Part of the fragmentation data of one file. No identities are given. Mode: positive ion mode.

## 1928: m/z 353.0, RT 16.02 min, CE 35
m/z 224.8 = 999, 296.9 = 639, 288.9 = 451, 226.9 = 281, 242.9 = 210, 335.0 = 203, 225.9 = 172, 352.9 = 150, 314.9 = 149, 244.8 = 136, 342.9 = 108, 207.8 = 107, 278.9 = 97, 243.8 = 93, 171.9 = 87, 271.1 = 79, 202.0 = 78, 218.9 = 78, 308.2 = 75, 343.9 = 75, 307.1 = 67, 296.0 = 66, 216.1 = 65, 285.0 = 63, 235.1 = 61, 229.1 = 61, 242.3 = 60, 183.8 = 60, 332.8 = 57, 233.0 = 56, 167.9 = 53, 336.0 = 49, 311.9 = 48, 294.1 = 44, 309.0 = 42, 290.0 = 42

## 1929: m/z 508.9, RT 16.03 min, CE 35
m/z 434.8 = 999, 381.0 = 79, 344.9 = 56, 500.1 = 51

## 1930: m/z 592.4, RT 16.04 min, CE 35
m/z 574.5 = 999, 583.1 = 990, 408.3 = 476, 583.9 = 264, 428.4 = 227, 355.3 = 213, 321.2 = 210, 464.3 = 203, 465.0 = 166, 410.2 = 157, 390.1 = 143, 521.4 = 118, 341.2 = 97, 446.1 = 97, 393.1 = 90, 482.9 = 89, 427.8 = 83, 234.1 = 82, 536.8 = 79, 372.3 = 79, 373.4 = 76, 442.0 = 73, 520.4 = 67, 528.6 = 61, 411.2 = 59, 519.0 = 57, 337.2 = 55, 216.1 = 54, 443.1 = 53, 550.4 = 51, 527.0 = 51, 268.1 = 48, 518.0 = 48, 314.4 = 48, 481.8 = 47, 244.1 = 46

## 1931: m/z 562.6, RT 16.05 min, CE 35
m/z 553.9 = 999, 544.8 = 157, 545.5 = 69, 489.7 = 42

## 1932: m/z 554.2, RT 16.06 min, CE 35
m/z 545.1 = 999, 413.4 = 364, 536.1 = 128, 490.0 = 119, 404.3 = 111, 471.4 = 110, 340.5 = 107, 426.1 = 103, 355.2 = 57, 227.1 = 56, 405.1 = 52, 449.0 = 48, 490.7 = 48, 537.1 = 46, 325.2 = 44, 439.8 = 42, 480.0 = 36, 535.4 = 31, 494.2 = 30

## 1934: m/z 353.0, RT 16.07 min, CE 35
m/z 224.8 = 999, 296.9 = 675, 289.0 = 456, 242.8 = 309, 334.9 = 306, 244.9 = 240, 226.9 = 235, 225.9 = 181, 229.1 = 112, 342.7 = 108, 314.8 = 105, 219.0 = 99, 201.8 = 99, 243.7 = 95, 309.0 = 95, 352.8 = 89, 279.1 = 89, 207.8 = 84, 229.9 = 82, 263.0 = 78, 216.0 = 74, 324.9 = 71, 230.9 = 66, 297.8 = 64, 171.7 = 61, 278.4 = 61, 293.0 = 60, 232.9 = 55, 336.0 = 55, 351.0 = 53, 235.0 = 51, 183.8 = 49, 290.0 = 43, 167.9 = 43, 197.9 = 41, 223.2 = 40

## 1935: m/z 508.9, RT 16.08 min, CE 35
m/z 434.9 = 999, 345.0 = 64, 500.5 = 60, 381.0 = 58

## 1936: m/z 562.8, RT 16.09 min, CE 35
m/z 553.8 = 999, 545.1 = 230, 554.5 = 193, 435.1 = 36, 480.7 = 34

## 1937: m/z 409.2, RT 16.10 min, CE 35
m/z 351.9 = 999, 345.1 = 266, 294.3 = 256, 280.9 = 220, 391.2 = 215, 346.1 = 194, 335.1 = 154, 365.2 = 153, 352.8 = 151, 369.1 = 147, 348.7 = 143, 207.7 = 137, 392.3 = 115, 326.9 = 111, 400.4 = 98, 366.2 = 92, 350.9 = 91, 353.7 = 90, 224.9 = 90, 259.9 = 82, 403.7 = 82, 364.3 = 80, 370.6 = 78, 367.1 = 73, 299.8 = 72, 277.0 = 69, 347.0 = 68, 390.4 = 68, 223.9 = 65, 290.0 = 64, 369.8 = 62, 362.7 = 62, 281.9 = 60, 329.2 = 60, 259.0 = 55, 317.0 = 55

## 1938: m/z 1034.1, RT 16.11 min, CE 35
m/z 1015.8 = 999, 1017.7 = 168, 1016.8 = 147, 961.1 = 103, 905.1 = 103, 906.8 = 98, 655.8 = 95, 689.1 = 83, 883.8 = 72, 673.4 = 69, 942.5 = 67, 959.5 = 60, 779.7 = 60, 903.4 = 59, 702.2 = 58, 970.7 = 58, 889.5 = 56, 879.4 = 52, 872.5 = 43, 668.4 = 40, 454.8 = 39, 926.4 = 37, 990.3 = 37, 875.6 = 36, 832.0 = 36, 906.0 = 35, 848.8 = 33, 691.7 = 32, 867.3 = 32, 853.1 = 31, 950.5 = 30

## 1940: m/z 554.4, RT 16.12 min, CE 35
m/z 544.9 = 999, 545.7 = 702, 413.6 = 649, 426.2 = 214, 536.2 = 210, 471.4 = 177, 404.3 = 171, 490.7 = 136, 405.0 = 128, 355.3 = 122, 227.1 = 112, 449.0 = 111, 489.7 = 107, 440.2 = 101, 340.2 = 99, 325.3 = 82, 369.0 = 79, 480.0 = 54, 537.1 = 51, 481.0 = 50, 427.1 = 45, 414.5 = 44, 386.6 = 41, 472.5 = 41, 494.3 = 39, 341.0 = 38, 479.1 = 35, 435.3 = 32

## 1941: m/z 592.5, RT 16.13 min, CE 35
m/z 583.1 = 999, 574.4 = 680, 408.4 = 343, 584.2 = 243, 465.0 = 214, 464.2 = 182, 428.2 = 135, 355.3 = 132, 234.0 = 127, 321.1 = 112, 443.1 = 93, 410.4 = 92, 575.2 = 89, 390.3 = 75, 446.1 = 71, 373.3 = 68, 341.3 = 64, 521.4 = 63, 216.0 = 63, 536.7 = 61, 482.0 = 61, 519.0 = 59, 517.9 = 56, 550.6 = 52, 411.5 = 50, 529.1 = 47, 393.2 = 47, 244.1 = 46, 528.1 = 46, 272.0 = 41, 442.1 = 41, 502.1 = 41, 315.1 = 41, 296.2 = 39, 267.2 = 39, 520.3 = 38

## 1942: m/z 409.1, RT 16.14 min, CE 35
m/z 351.9 = 999, 294.1 = 389, 345.9 = 292, 391.1 = 251, 281.0 = 240, 392.0 = 202, 207.8 = 188, 400.3 = 166, 364.9 = 156, 353.0 = 154, 390.4 = 149, 344.7 = 148, 298.3 = 147, 341.1 = 142, 334.9 = 137, 258.8 = 136, 277.7 = 126, 367.1 = 115, 349.0 = 112, 281.9 = 109, 349.9 = 109, 368.2 = 108, 382.8 = 107, 369.2 = 105, 299.8 = 104, 409.3 = 98, 351.0 = 96, 299.1 = 88, 393.9 = 85, 370.8 = 83, 318.2 = 80, 369.9 = 80, 363.2 = 79, 403.5 = 78, 399.5 = 76, 389.3 = 75

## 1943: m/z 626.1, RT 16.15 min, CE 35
m/z 608.5 = 999, 607.4 = 501, 616.7 = 200, 345.3 = 113, 497.9 = 109, 346.3 = 95, 476.0 = 81, 499.0 = 77, 562.5 = 67, 433.2 = 66, 617.8 = 60, 263.2 = 53, 344.6 = 50, 516.9 = 50, 551.7 = 48, 257.3 = 47, 333.4 = 45, 532.2 = 45, 432.2 = 45, 343.8 = 43, 405.4 = 41, 560.4 = 39, 581.1 = 39, 563.6 = 38, 332.6 = 36, 570.2 = 34, 265.1 = 33, 565.6 = 32, 553.8 = 31, 557.7 = 31

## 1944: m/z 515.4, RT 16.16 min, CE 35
m/z 498.4 = 999, 257.1 = 477, 497.4 = 305, 175.0 = 296, 242.0 = 289, 341.2 = 164, 365.1 = 141, 274.3 = 129, 271.2 = 129, 441.0 = 120, 387.2 = 99, 385.3 = 98, 368.2 = 75, 225.0 = 74, 402.2 = 56, 278.2 = 51, 367.2 = 49, 470.1 = 48, 306.1 = 46, 382.3 = 46, 455.1 = 46, 386.6 = 45, 388.0 = 44, 214.1 = 43, 158.0 = 41, 399.3 = 39, 452.1 = 39, 450.9 = 36, 446.6 = 36, 453.3 = 36, 404.9 = 35, 307.2 = 34, 401.1 = 33, 444.0 = 32, 370.2 = 31

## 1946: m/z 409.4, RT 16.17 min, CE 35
m/z 351.9 = 999, 346.1 = 423, 294.3 = 323, 392.1 = 315, 345.1 = 307, 400.1 = 261, 350.1 = 238, 391.2 = 230, 281.0 = 197, 299.0 = 195, 207.8 = 189, 368.8 = 187, 364.1 = 180, 388.9 = 179, 394.2 = 179, 352.7 = 170, 334.9 = 169, 282.0 = 163, 348.9 = 158, 390.4 = 158, 347.0 = 138, 369.8 = 137, 356.0 = 118, 259.9 = 103, 350.9 = 103, 381.8 = 94, 365.0 = 89, 362.2 = 88, 299.9 = 87, 243.0 = 85, 341.0 = 77, 316.8 = 76, 370.8 = 75, 277.8 = 74, 342.1 = 73, 366.0 = 67

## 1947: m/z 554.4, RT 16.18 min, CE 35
m/z 545.1 = 999, 413.5 = 417, 404.3 = 109, 426.0 = 104, 471.4 = 102, 535.9 = 91, 490.7 = 81, 489.8 = 71, 355.3 = 70, 227.1 = 63, 536.6 = 57, 405.0 = 56, 340.2 = 53, 546.0 = 50, 448.9 = 48, 479.9 = 42, 369.0 = 41, 325.3 = 40, 439.8 = 31, 537.2 = 30

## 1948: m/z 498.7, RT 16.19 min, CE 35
m/z 489.8 = 999, 490.5 = 276, 371.0 = 69, 481.1 = 64, 388.8 = 32, 425.0 = 31

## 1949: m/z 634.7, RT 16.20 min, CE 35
m/z 616.3 = 999, 624.8 = 229, 565.5 = 163, 625.5 = 129, 556.5 = 127, 617.3 = 121, 542.0 = 119, 424.2 = 78, 436.4 = 73, 574.2 = 69, 568.4 = 56, 349.2 = 53, 507.0 = 49, 571.0 = 43, 506.1 = 40, 526.5 = 38, 559.8 = 36, 406.3 = 36, 618.1 = 36, 542.9 = 35, 524.0 = 35, 523.1 = 35, 245.1 = 34, 442.3 = 31, 262.2 = 31, 286.2 = 31, 485.1 = 31

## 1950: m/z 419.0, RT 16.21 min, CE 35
m/z 290.9 = 999, 410.0 = 877, 400.4 = 808, 345.0 = 776, 401.2 = 734, 407.0 = 683, 262.1 = 567, 355.2 = 509, 307.0 = 502, 242.9 = 470, 329.0 = 430, 358.3 = 426, 351.1 = 412, 419.1 = 402, 353.3 = 356, 215.0 = 331, 289.0 = 316, 409.2 = 310, 347.1 = 297, 362.9 = 292, 206.8 = 280, 406.4 = 277, 390.9 = 273, 359.2 = 271, 176.1 = 263, 346.4 = 245, 403.0 = 212, 383.1 = 207, 328.0 = 196, 344.0 = 190, 378.9 = 181, 232.6 = 175, 399.0 = 173, 357.3 = 170, 343.0 = 165, 309.0 = 165

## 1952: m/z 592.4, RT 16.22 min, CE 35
m/z 583.1 = 999, 574.3 = 446, 584.0 = 327, 465.1 = 255, 464.2 = 211, 408.3 = 160, 519.6 = 97, 428.2 = 93, 575.2 = 90, 446.2 = 87, 442.0 = 56, 355.2 = 56, 321.1 = 54, 443.0 = 51, 528.6 = 50, 482.8 = 50, 234.1 = 49, 518.7 = 49, 390.3 = 47, 473.1 = 44, 517.4 = 42, 502.1 = 42, 354.3 = 40, 297.1 = 40, 527.8 = 40, 341.1 = 40, 472.3 = 39, 521.6 = 38, 500.2 = 37, 536.8 = 35, 286.2 = 35, 520.7 = 35, 406.9 = 34, 482.0 = 32, 546.6 = 32, 501.0 = 31

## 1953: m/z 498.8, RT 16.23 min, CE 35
m/z 489.9 = 999

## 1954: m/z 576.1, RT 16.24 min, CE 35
m/z 307.1 = 999, 307.9 = 719, 390.9 = 553, 558.2 = 429, 559.1 = 256, 567.4 = 175, 448.2 = 120, 566.6 = 116, 557.4 = 96, 290.0 = 93, 502.0 = 78, 447.4 = 77, 511.7 = 76, 534.8 = 65, 568.1 = 62, 426.1 = 60, 512.7 = 58, 402.2 = 52, 435.0 = 43, 408.3 = 36, 515.4 = 33, 465.6 = 31, 483.7 = 31

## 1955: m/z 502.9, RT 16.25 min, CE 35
m/z 307.0 = 999, 372.9 = 498, 428.9 = 436, 355.0 = 371, 375.1 = 347, 485.1 = 284, 392.8 = 281, 494.2 = 168, 428.2 = 150, 438.8 = 148, 317.9 = 135, 353.0 = 118, 374.4 = 113, 484.4 = 106, 442.9 = 104, 358.9 = 95, 410.7 = 88, 493.2 = 87, 486.2 = 84, 329.1 = 80, 298.6 = 79, 415.0 = 76, 390.4 = 76, 317.3 = 73, 502.9 = 72, 281.1 = 70, 434.7 = 68, 440.0 = 67, 392.1 = 64, 446.8 = 60, 412.7 = 59, 444.8 = 58, 376.0 = 58, 483.8 = 57, 482.9 = 54, 458.2 = 53

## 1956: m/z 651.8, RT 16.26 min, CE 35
m/z 634.5 = 999, 633.4 = 927, 607.4 = 273, 364.2 = 76, 363.2 = 76, 573.3 = 52, 642.3 = 37, 589.4 = 33

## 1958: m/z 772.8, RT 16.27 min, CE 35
m/z 645.0 = 999, 755.6 = 750, 644.0 = 696, 754.2 = 433, 728.2 = 220, 622.9 = 218, 640.8 = 193, 709.4 = 193, 708.7 = 191, 698.1 = 169, 700.4 = 166, 659.6 = 147, 764.1 = 130, 710.0 = 122, 689.7 = 119, 504.3 = 118, 642.9 = 116, 762.9 = 112, 711.8 = 111, 666.1 = 110, 683.0 = 110, 760.9 = 107, 561.0 = 101, 578.1 = 100, 662.5 = 95, 594.0 = 93, 699.6 = 90, 587.7 = 88, 605.3 = 87, 712.7 = 87, 474.7 = 84, 648.6 = 78, 745.9 = 77, 636.2 = 76, 691.1 = 75, 684.1 = 72

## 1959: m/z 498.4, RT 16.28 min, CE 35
m/z 489.7 = 999, 490.5 = 113, 480.7 = 52

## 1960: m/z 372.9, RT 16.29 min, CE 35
m/z 242.9 = 999, 260.5 = 286, 372.8 = 256, 354.9 = 99, 244.9 = 90, 299.1 = 49, 316.7 = 44, 318.1 = 44, 262.6 = 40, 298.1 = 34, 188.0 = 32

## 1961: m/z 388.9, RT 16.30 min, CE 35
m/z 328.9 = 999, 315.0 = 736, 370.9 = 490, 260.9 = 382, 333.0 = 307, 380.2 = 288, 389.0 = 245, 332.1 = 200, 346.2 = 200, 370.1 = 186, 346.8 = 181, 307.1 = 157, 331.0 = 143, 325.0 = 124, 360.3 = 121, 304.2 = 108, 324.0 = 104, 373.3 = 102, 361.0 = 99, 317.1 = 97, 296.5 = 94, 279.0 = 94, 314.1 = 91, 259.0 = 86, 344.3 = 83, 330.2 = 79, 278.4 = 74, 325.9 = 72, 258.1 = 72, 378.2 = 71, 379.1 = 70, 369.2 = 69, 312.3 = 67, 372.2 = 62, 261.9 = 61, 350.6 = 60

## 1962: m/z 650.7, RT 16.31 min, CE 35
m/z 606.4 = 999, 633.6 = 730, 632.4 = 595, 363.3 = 514, 588.3 = 74, 346.3 = 62, 589.5 = 61, 571.5 = 50, 572.4 = 50, 345.2 = 50, 440.3 = 49, 580.4 = 48, 492.3 = 44, 522.9 = 43, 576.0 = 42, 570.3 = 40, 516.1 = 37, 590.4 = 37, 641.1 = 36, 458.3 = 35, 288.2 = 35, 389.2 = 32, 476.4 = 31, 522.0 = 31

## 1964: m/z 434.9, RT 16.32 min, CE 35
m/z 307.1 = 999

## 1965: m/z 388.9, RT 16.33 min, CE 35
m/z 329.0 = 999, 314.9 = 752, 388.8 = 322, 370.8 = 309, 260.9 = 214, 332.7 = 207, 360.9 = 128, 346.5 = 127, 307.3 = 122, 330.7 = 113, 379.5 = 106, 344.7 = 103, 243.0 = 93, 317.0 = 89, 331.5 = 80, 324.8 = 75, 305.1 = 74, 304.1 = 74, 368.8 = 73, 333.9 = 72, 313.0 = 68, 296.1 = 67, 350.9 = 64, 380.4 = 62, 326.1 = 59, 348.2 = 56, 382.3 = 52, 278.7 = 49, 374.0 = 49, 268.9 = 48, 371.6 = 46, 359.9 = 46, 319.0 = 44, 349.1 = 43, 317.8 = 43, 242.3 = 42

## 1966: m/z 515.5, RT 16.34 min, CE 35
m/z 498.4 = 999, 257.0 = 556, 497.7 = 410, 175.1 = 347, 242.1 = 285, 271.2 = 199, 387.4 = 162, 341.2 = 162, 274.1 = 156, 441.0 = 145, 364.9 = 127, 385.2 = 97, 382.3 = 82, 470.3 = 75, 473.5 = 74, 368.2 = 73, 367.1 = 69, 402.2 = 68, 225.1 = 68, 455.0 = 67, 499.4 = 64, 306.3 = 62, 278.2 = 62, 158.1 = 58, 399.1 = 51, 446.4 = 48, 214.2 = 43, 386.6 = 41, 496.8 = 40, 208.0 = 39, 348.9 = 36, 404.8 = 35, 324.3 = 34, 452.1 = 34, 370.2 = 32, 366.0 = 31

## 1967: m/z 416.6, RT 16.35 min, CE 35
m/z 175.1 = 999, 254.2 = 266, 399.3 = 264, 398.4 = 233, 363.4 = 118, 216.1 = 94, 202.2 = 81, 345.0 = 74, 204.8 = 60, 242.2 = 56, 250.1 = 55, 157.1 = 51, 157.9 = 50, 214.9 = 49, 289.0 = 48, 352.1 = 45, 342.9 = 45, 346.2 = 44, 352.9 = 43, 417.0 = 41, 230.9 = 41, 358.5 = 39, 356.2 = 39, 297.1 = 39, 406.2 = 38, 354.0 = 38, 360.8 = 37, 342.0 = 36, 330.8 = 36, 237.1 = 35, 287.8 = 35, 337.2 = 35, 307.0 = 33, 344.2 = 33, 359.8 = 33, 284.3 = 33

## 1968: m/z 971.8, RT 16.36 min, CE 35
m/z 954.0 = 999, 907.5 = 624, 705.5 = 485, 801.5 = 333, 851.0 = 176, 489.3 = 100, 897.7 = 84, 757.9 = 83, 741.4 = 66, 521.3 = 63, 841.9 = 57, 774.8 = 54, 783.5 = 53, 411.3 = 50, 687.3 = 50, 636.0 = 47, 695.3 = 45, 843.5 = 41, 821.8 = 41, 879.5 = 41, 797.9 = 40, 549.3 = 39, 792.5 = 36, 747.9 = 35, 840.6 = 33, 702.3 = 33, 963.3 = 32, 954.9 = 31, 714.5 = 31

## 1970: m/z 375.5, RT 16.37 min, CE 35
m/z 307.0 = 999, 311.0 = 980, 223.9 = 300, 330.0 = 177, 346.8 = 165, 270.0 = 144, 249.0 = 137, 241.8 = 135, 300.9 = 111, 240.0 = 106, 308.0 = 105, 282.9 = 97, 331.1 = 93, 246.9 = 85, 328.9 = 83, 357.2 = 76, 238.0 = 70, 366.1 = 60, 256.1 = 52, 245.0 = 48, 302.0 = 45, 312.1 = 44, 243.1 = 43, 283.9 = 42, 285.0 = 42, 298.9 = 38, 316.9 = 36, 318.1 = 36, 295.0 = 34, 226.1 = 32, 265.0 = 32, 358.1 = 31, 347.9 = 31, 286.7 = 30

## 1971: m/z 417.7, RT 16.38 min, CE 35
m/z 174.9 = 999, 354.1 = 754, 342.9 = 667, 400.2 = 481, 231.9 = 393, 176.0 = 308, 288.8 = 288, 345.0 = 280, 399.6 = 257, 364.4 = 246, 398.8 = 221, 289.9 = 212, 356.9 = 197, 408.6 = 195, 358.0 = 192, 360.6 = 188, 255.2 = 188, 249.5 = 176, 214.8 = 165, 388.6 = 148, 372.9 = 147, 417.9 = 142, 254.3 = 142, 306.7 = 139, 358.8 = 139, 204.8 = 136, 373.9 = 135, 348.7 = 135, 402.2 = 132, 362.0 = 130, 307.9 = 116, 347.0 = 112, 409.6 = 105, 280.1 = 104, 371.8 = 99, 303.1 = 98

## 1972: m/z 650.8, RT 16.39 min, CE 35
m/z 606.4 = 999, 632.4 = 767, 633.5 = 621, 363.2 = 512, 634.3 = 150, 588.2 = 64, 346.3 = 58, 589.5 = 55, 389.2 = 54, 458.3 = 54, 440.3 = 50, 580.3 = 49, 558.3 = 46, 641.9 = 46, 590.4 = 42, 572.3 = 40, 607.4 = 38, 476.4 = 36, 262.1 = 36, 492.4 = 35, 522.1 = 35, 422.9 = 35, 345.2 = 35, 474.3 = 32

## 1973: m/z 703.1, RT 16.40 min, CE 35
m/z 575.0 = 999, 435.0 = 853, 307.1 = 508, 558.1 = 208, 694.2 = 188, 693.5 = 160, 684.9 = 157, 628.6 = 129, 684.0 = 103, 685.6 = 97, 639.6 = 89, 638.7 = 89, 592.7 = 82, 642.6 = 81, 574.4 = 71, 576.0 = 56, 552.9 = 54, 658.1 = 49, 646.1 = 47, 694.9 = 46, 702.7 = 45, 656.7 = 41, 538.1 = 38, 535.5 = 38, 288.9 = 36, 517.8 = 36, 662.6 = 35, 658.9 = 32, 610.4 = 31, 536.9 = 31, 572.9 = 31, 554.4 = 30, 583.2 = 30

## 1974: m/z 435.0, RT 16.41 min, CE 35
m/z 306.9 = 999
